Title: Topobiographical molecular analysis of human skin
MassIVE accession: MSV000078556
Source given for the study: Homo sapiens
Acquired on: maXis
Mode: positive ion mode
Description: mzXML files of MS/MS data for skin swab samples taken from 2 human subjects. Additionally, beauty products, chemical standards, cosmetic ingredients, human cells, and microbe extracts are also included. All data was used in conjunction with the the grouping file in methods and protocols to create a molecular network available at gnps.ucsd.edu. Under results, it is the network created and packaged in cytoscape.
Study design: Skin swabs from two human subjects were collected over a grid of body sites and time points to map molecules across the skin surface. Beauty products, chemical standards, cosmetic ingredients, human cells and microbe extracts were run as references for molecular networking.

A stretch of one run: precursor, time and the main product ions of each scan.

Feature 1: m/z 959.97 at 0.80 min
#质荷比 相对强度
328.57 13
342.24 7
458.79 15
569.88 22
677.96 11
721.42 8
744.28 13
751.33 13
771.08 18
783.67 16
832.83 3
858.54 2
861.72 18
875.10 11
947.58 13
954.36 11
959.98 100

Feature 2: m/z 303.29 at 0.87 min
#质荷比 相对强度
85.76 74
99.19 77
113.06 58
125.03 62
150.47 53
151.13 55
159.37 62
159.85 61
173.08 95
185.01 73
191.18 52
200.03 55
207.20 64
220.87 78
236.29 58
243.23 58
247.18 55
247.22 53
259.07 60
279.43 65
283.00 73
283.28 62
284.31 62
284.75 52
285.28 100
292.38 65
301.14 60
303.25 54

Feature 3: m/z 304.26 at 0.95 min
#质荷比 相对强度
79.01 16
106.90 23
121.02 16
126.63 17
157.76 18
170.27 22
171.14 18
171.55 17
175.79 16
202.90 18
209.87 20
217.80 20
221.53 21
227.89 19
245.62 23
245.91 17
246.89 17
258.83 17
263.90 20
265.28 17
273.20 17
283.43 19
285.12 21
285.28 100
286.29 32
288.90 22
302.23 22
304.28 24

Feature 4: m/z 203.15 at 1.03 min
#质荷比 相对强度
81.55 11
96.96 29
97.97 21
98.63 19
102.81 24
127.56 30
128.93 21
128.95 12
135.95 12
136.58 25
145.93 12
158.96 17
159.97 18
162.95 26
163.94 28
165.15 15
169.94 27
170.23 29
170.96 18
181.95 14
183.93 33
185.05 11
186.96 100
187.07 8
187.96 23
188.13 30
189.48 8
201.08 19

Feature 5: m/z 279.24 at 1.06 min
#质荷比 相对强度
84.44 45
90.34 42
97.36 36
149.14 53
161.04 50
177.92 42
178.62 52
183.91 36
221.12 100
234.07 31
237.19 38
239.80 17
239.87 20
240.41 9
247.26 27
250.06 48
256.85 17
257.16 41
257.93 34
258.09 56
258.23 9
258.98 20
259.25 60
263.24 41
263.92 31
264.25 39
265.26 36
279.24 59

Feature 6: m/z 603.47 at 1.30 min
#质荷比 相对强度
88.71 35
114.03 26
187.00 39
198.05 31
213.80 36
216.30 24
248.47 45
260.14 25
279.17 27
285.91 36
294.30 20
295.92 50
300.50 30
321.21 21
321.32 37
322.22 30
322.70 20
329.67 25
339.21 46
339.24 51
385.45 45
420.87 27
506.08 27
544.95 27
551.17 43
563.28 21
581.04 43
603.47 100

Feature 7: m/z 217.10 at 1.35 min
#质荷比 相对强度
100.97 39
101.97 27
111.12 44
123.78 28
141.00 44
153.08 60
170.96 47
178.93 45
180.94 45
181.16 37
182.93 39
186.37 45
195.63 45
214.96 31
215.09 36
217.11 100
217.33 13

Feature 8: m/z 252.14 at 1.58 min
#质荷比 相对强度
97.99 54
104.40 26
106.43 37
121.10 73
128.99 54
165.90 55
170.66 62
172.21 25
181.94 73
183.04 55
185.92 36
193.19 41
205.07 57
209.10 53
211.64 48
211.99 59
212.89 62
213.92 70
213.98 62
229.08 22
231.15 68
231.93 32
232.95 43
235.00 57
236.94 100
237.91 25
243.17 66
250.09 44

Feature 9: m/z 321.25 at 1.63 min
#质荷比 相对强度
95.08 53
99.99 48
124.58 61
137.16 21
138.42 52
148.48 43
163.92 5
167.89 33
182.92 55
190.99 45
237.47 47
258.98 53
260.98 32
265.25 49
266.59 20
275.19 61
278.10 59
283.26 95
319.22 100
319.51 46
320.96 46
321.24 36

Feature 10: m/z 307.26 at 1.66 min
#质荷比 相对强度
76.41 77
85.07 45
97.07 58
147.09 89
149.21 97
159.93 83
189.07 89
198.47 72
209.03 48
233.40 54
236.17 100
239.65 25
248.39 55
256.03 86
261.06 89
265.15 68
267.26 88
269.25 66
281.01 51
281.92 74
290.26 69
293.21 63
304.93 58
305.25 60
307.15 60

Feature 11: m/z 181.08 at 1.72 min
#质荷比 相对强度
87.31 18
89.94 26
96.98 36
97.97 27
102.73 21
104.46 27
108.62 5
108.78 13
117.93 28
132.76 29
136.07 23
141.96 100
142.96 34
152.73 8
157.97 31
159.07 26
159.97 22
161.06 32
161.97 30
164.10 38
170.11 28
176.01 21
177.98 5
179.07 31
179.11 56
181.08 34
181.40 12

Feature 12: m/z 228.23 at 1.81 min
#质荷比 相对强度
91.49 44
98.96 34
99.26 23
101.95 25
116.79 30
118.94 36
120.36 35
128.95 41
135.95 35
140.59 37
141.96 30
145.94 26
146.96 44
147.96 38
159.97 39
163.95 29
166.97 27
185.99 29
186.96 100
195.63 42
204.97 33
207.99 32
208.01 26
210.11 48
213.06 47
219.39 43
226.14 31
228.23 41
